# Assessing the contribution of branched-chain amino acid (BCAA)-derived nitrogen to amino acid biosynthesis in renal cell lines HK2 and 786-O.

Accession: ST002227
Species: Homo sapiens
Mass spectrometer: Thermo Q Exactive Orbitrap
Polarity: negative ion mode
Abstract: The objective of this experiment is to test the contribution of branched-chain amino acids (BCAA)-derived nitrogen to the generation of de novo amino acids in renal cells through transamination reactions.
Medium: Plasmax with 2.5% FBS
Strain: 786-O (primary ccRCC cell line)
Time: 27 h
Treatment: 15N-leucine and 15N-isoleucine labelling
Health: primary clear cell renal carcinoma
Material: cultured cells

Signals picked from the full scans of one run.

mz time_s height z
144.111 533 1.3e5 -
334.081 533 8.9e4 -
100.986 535 1.0e6 -
303.086 535 1.3e5 -
207.989 536 2.5e5 -
564.996 536 1.9e5 -
543.015 536 1.9e5 -
106.981 536 1.1e5 -
711.993 536 9.9e4 -
125.006 538 6.8e5 -
163.999 538 6.5e5 -
123.992 538 4.5e5 -
124.016 538 1.6e5 -
123.969 538 1.1e5 -
457.993 538 1.1e5 -
690.011 538 1.1e5 -
375.949 539 1.0e6 1
124.002 539 6.4e5 -
126.011 539 5.5e5 1
299.968 539 3.3e5 -
298.971 539 3.1e5 -
79.957 539 2.9e5 -
76.970 539 2.7e5 -
203.834 539 2.6e5 -
124.013 539 2.5e5 -
521.032 539 2.3e5 -
499.051 539 1.4e5 -
357.939 539 1.4e5 -
123.990 539 1.2e5 -
646.047 539 1.1e5 -
177.092 539 9.6e4 -
197.975 539 9.2e4 -
124.012 540 5.1e5 -
114.936 540 2.1e5 -
207.830 540 1.4e5 -
335.095 540 1.3e5 -
124.046 540 1.1e5 -
123.970 540 1.0e5 -
199.024 540 1.0e5 -
123.994 541 4.6e5 -
124.011 541 3.9e5 -
418.000 541 2.8e5 -
668.029 541 1.2e5 -
124.022 543 4.5e5 -
125.004 543 3.3e5 -
124.015 543 1.8e5 -
79.956 543 1.6e5 -
123.996 543 1.4e5 -
180.812 544 1.1e5 -
453.927 544 1.0e5 -
382.048 544 1.0e5 -
247.982 544 9.4e4 -
124.024 544 9.2e4 -
417.188 545 1.8e5 -
377.945 545 1.4e5 -
105.936 547 5.2e5 -
114.936 547 2.2e5 -
310.996 547 1.7e5 -
306.066 547 1.5e5 -
436.112 548 1.6e5 -
217.071 549 1.8e5 -
376.967 549 1.2e5 -
286.911 549 1.0e5 -
416.960 549 9.9e4 -
194.049 549 9.6e4 -
214.071 549 8.8e4 -
242.051 550 8.6e5 -
178.815 550 2.7e5 -
176.817 550 1.7e5 -
130.051 552 7.0e5 -
269.964 552 1.7e5 -
93.019 552 1.1e5 -
335.936 552 1.1e5 -
138.019 553 5.4e5 -
272.883 553 2.6e5 -
195.905 553 1.8e5 -
119.035 553 1.8e5 -
249.149 553 1.7e5 -
89.024 554 6.3e5 -
260.980 554 4.2e5 -
258.982 554 3.9e5 -
189.076 554 3.6e5 1
313.931 554 1.7e5 -
162.960 555 1.3e5 -
310.902 555 1.3e5 -
216.036 555 8.6e4 -
85.029 557 3.0e5 -
143.035 557 1.9e5 -
146.966 557 1.1e5 -
232.924 558 9.5e5 -
170.996 558 7.0e5 -
179.056 558 6.3e5 -
113.024 558 3.5e5 -
222.098 558 1.9e5 -
233.924 558 1.7e5 -
228.931 558 1.2e5 -
215.056 558 1.1e5 -
234.921 558 1.0e5 -
161.020 558 1.0e5 -
183.008 558 9.5e4 -
